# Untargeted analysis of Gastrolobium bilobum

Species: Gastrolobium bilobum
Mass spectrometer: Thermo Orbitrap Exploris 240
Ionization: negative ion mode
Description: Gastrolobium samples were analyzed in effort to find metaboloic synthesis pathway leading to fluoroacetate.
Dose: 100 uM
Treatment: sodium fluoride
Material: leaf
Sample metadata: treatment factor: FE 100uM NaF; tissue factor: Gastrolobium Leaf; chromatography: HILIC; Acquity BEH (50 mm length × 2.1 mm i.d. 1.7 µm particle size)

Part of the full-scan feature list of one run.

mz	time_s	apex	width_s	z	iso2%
276.0337	124	2.9e5	2	-	-
367.9065	124	2.5e5	2	-	-
394.8908	124	1.8e5	2	-	-
225.0616	124	1.6e5	1	-	-
327.0310	124	5.6e4	2	-	-
68.9958	124	1.1e5	2	-	-
435.8939	124	7.8e4	2	-	-
294.0444	124	6.0e4	2	-	-
321.0827	124	1.7e5	1	-	-
359.1195	124	9.6e4	1	-	-
342.0741	124	1.6e5	1	-	-
509.0207	124	9.8e4	2	-	-
460.1671	124	8.9e4	1	-	-
591.0764	124	6.0e4	2	-	-
447.1356	125	3.2e5	1	-	-
550.0240	125	1.6e5	1	-	-
475.1670	125	7.9e4	1	-	-
504.0191	125	6.0e4	1	-	-
409.0961	125	5.9e4	1	-	-
533.1359	125	4.7e5	1	1	-
477.1462	125	4.1e5	1	1	-
482.0370	125	1.8e5	1	1	-
188.9417	125	1.5e5	1	-	-
642.0351	125	1.3e5	2	-	-
227.0553	125	9.9e4	3	-	-
415.1092	125	8.2e4	1	-	-
229.9372	125	5.2e5	2	-	-
505.0987	125	5.0e5	1	1	-
505.1775	125	4.6e5	3	1	11
521.1725	125	4.3e5	1	1	-
729.2304	125	3.3e5	1	-	-
50.5672	125	2.1e5	1	-	-
400.0919	125	2.0e5	1	-	-
173.9262	125	1.5e5	2	-	-
436.0310	125	6.3e4	1	-	-
166.9937	125	6.2e4	4	-	-
380.0864	125	5.7e4	2	-	-
96.7796	125	5.3e4	1	-	-
683.2250	125	5.2e5	1	1	-
233.9295	125	2.6e5	2	-	-
431.1406	125	2.1e5	2	1	-
349.8673	125	1.1e5	1	-	-
59.2418	125	7.1e4	1	-	-
175.9418	125	6.4e4	2	-	-
459.0453	125	6.4e4	2	-	-
441.0337	125	1.5e5	1	-	-
417.1253	125	8.1e4	1	-	-
719.2018	125	6.6e4	1	-	-
523.0893	125	2.6e5	2	-	-
68.9958	125	1.1e5	1	-	-
471.0757	125	7.3e4	1	-	-
469.1174	125	2.6e5	1	-	-
355.1247	125	1.8e5	1	-	-
418.1203	126	4.0e5	1	1	-
547.1881	126	1.4e5	1	-	-
160.0615	126	1.0e5	1	-	-
242.0518	126	5.8e4	2	-	-
391.1013	126	1.2e5	1	-	-
321.0828	126	5.5e4	1	-	-
258.9159	126	1.4e5	1	-	-
326.9034	126	1.2e5	1	-	-
311.0984	126	5.4e4	1	-	-
132.8679	126	5.8e5	2	-	-
134.8652	126	4.8e5	2	-	-
259.0435	126	4.0e5	2	-	-
248.9603	126	2.6e5	1	-	-
136.8631	126	2.5e5	2	-	-
367.9066	126	1.9e5	2	1	-
316.9479	126	1.2e5	2	-	-
180.9731	126	1.2e5	1	-	-
129.9758	126	1.1e5	1	-	-
174.9560	126	7.9e4	3	-	-
98.9068	126	7.6e4	2	-	-
477.1040	126	6.8e4	1	-	-
427.1068	126	5.8e5	1	1	-
313.1141	126	5.5e5	1	1	-
349.0907	126	3.5e5	1	1	28
146.9660	126	2.0e5	1	-	-
394.8906	126	1.1e5	1	-	-
463.1665	126	9.9e4	1	-	-
327.0310	126	9.0e4	2	-	-
479.1618	126	8.0e4	1	-	-
277.0542	126	7.0e4	2	-	-
384.9355	126	6.7e4	1	-	-
79.0176	126	5.8e4	2	-	-
281.0879	126	6.6e5	1	1	-
299.9192	126	4.8e5	2	1	-
349.0754	126	1.3e5	1	-	-
293.0491	126	6.5e4	1	-	-
105.0193	126	5.4e4	2	-	-
225.0616	126	4.4e5	1	1	-
146.9386	126	1.6e5	10	-	-
371.1196	126	1.4e5	2	-	-
215.0327	126	1.4e5	1	-	-
182.9995	126	7.9e4	2	-	-
203.1038	126	6.6e4	1	-	-
273.9786	126	6.4e4	2	-	-
213.0493	127	4.0e5	1	-	-
281.0368	127	1.8e5	1	-	-
349.0241	127	9.1e4	1	-	-
459.1836	127	7.8e4	1	-	-
487.1781	127	6.3e4	1	-	-
276.0337	127	5.0e5	2	-	-
331.9955	127	1.3e5	1	-	-
197.9632	127	8.7e4	2	-	-
127.0513	127	5.3e4	1	-	-
226.9964	127	1.8e5	2	-	-
272.0865	127	1.1e5	1	-	-
330.0443	127	6.0e4	1	-	-
402.1334	127	5.5e4	1	-	-
254.0154	127	1.5e5	4	-	-
284.0987	127	7.1e4	1	-	-
172.0227	127	5.7e5	1	-	-
189.0129	127	3.3e5	1	-	-
318.0807	127	2.0e5	1	-	-
305.0126	127	2.0e5	4	-	-
446.1518	127	1.6e5	1	-	-
460.1673	127	1.3e5	1	-	-
296.0625	127	1.2e5	1	-	-
307.9974	127	9.2e4	1	-	-
203.9602	127	8.4e4	1	-	-
184.9929	127	6.2e4	11	-	-
231.0599	127	5.3e5	1	-	-
290.9688	127	2.2e5	1	-	-
240.0100	127	1.7e5	1	-	-
245.9636	127	1.5e5	1	-	-
288.0312	127	1.5e5	1	-	-
418.1564	127	1.4e5	1	-	-
309.0028	127	1.0e5	1	-	-
299.0473	127	8.7e4	1	-	-
313.0211	127	7.9e4	1	-	-
376.9896	127	6.3e4	1	-	-
237.0617	128	3.9e5	1	-	-
383.0833	128	2.6e5	2	1	-
311.0223	128	2.4e5	1	-	-
302.0717	128	1.8e5	1	-	-
157.9313	128	1.4e5	2	-	-
236.0776	128	1.3e5	1	-	-
341.1086	128	1.3e5	1	-	-
258.0707	128	9.4e4	0	-	-
405.0652	128	8.3e4	1	-	-
243.0346	128	5.3e5	2	-	-
331.9842	128	3.7e5	1	-	-
305.0490	128	2.6e5	2	-	-
249.9423	128	1.9e5	2	-	-
327.0932	128	1.1e5	1	-	-
189.9403	128	1.0e5	2	-	-
142.9445	128	7.7e4	2	-	-
165.0359	128	6.6e4	2	-	-
401.0938	128	6.0e4	1	-	-
254.0517	128	4.2e5	1	-	-
421.0877	128	2.0e5	1	-	-
357.1037	128	1.9e5	2	-	-
186.9341	128	1.8e5	2	-	-
441.0714	128	1.3e5	1	-	-
267.9529	128	1.3e5	2	-	-
66.0098	128	9.4e4	1	-	-
325.0778	128	7.6e4	1	-	-
179.0019	128	7.5e4	1	-	-
383.9627	128	6.2e4	1	-	-
238.0430	128	4.2e5	1	-	-
188.9415	128	3.6e5	2	1	-
341.0950	128	2.4e5	1	-	-
571.1201	128	1.3e5	1	-	-
385.0851	128	1.3e5	1	-	-
355.1107	128	1.3e5	1	-	-
175.9418	128	1.3e5	4	-	-
143.9520	128	1.2e5	2	-	-
309.0690	128	9.8e4	1	-	-
374.0867	128	8.5e4	1	-	-
325.1002	128	8.0e4	1	-	-
301.9485	128	5.0e5	1	1	-
527.1564	128	3.1e5	1	-	-
289.0403	128	2.3e5	1	-	-
185.9473	128	2.0e5	2	-	-
207.0510	128	9.0e4	6	-	-
315.9753	128	7.0e4	1	-	-
549.1381	128	3.1e5	1	-	-
274.9726	128	2.4e5	1	-	-
176.0444	128	1.4e5	1	-	-
339.0370	128	1.2e5	1	-	-
111.0087	128	1.2e5	2	-	-
355.0458	128	1.1e5	1	-	-
141.9364	128	8.3e4	2	-	-
89.0356	128	3.2e5	1	-	-
386.1249	128	6.8e4	1	-	-
345.0563	128	5.2e4	1	-	-
438.1113	129	4.5e5	1	-	-
307.1008	129	2.2e5	1	-	-
158.0207	129	1.1e5	1	-	-
115.0149	129	8.7e4	1	-	-
329.0829	129	6.5e5	1	1	-
527.1195	129	1.1e5	1	-	-
349.0363	129	9.5e4	2	-	-
493.0735	129	9.1e4	2	-	-
165.0450	129	6.3e4	2	-	-
397.0702	129	1.9e5	1	-	-
483.1181	129	1.2e5	1	-	-
227.0594	129	9.7e4	4	-	-
404.0277	129	8.4e4	1	-	-
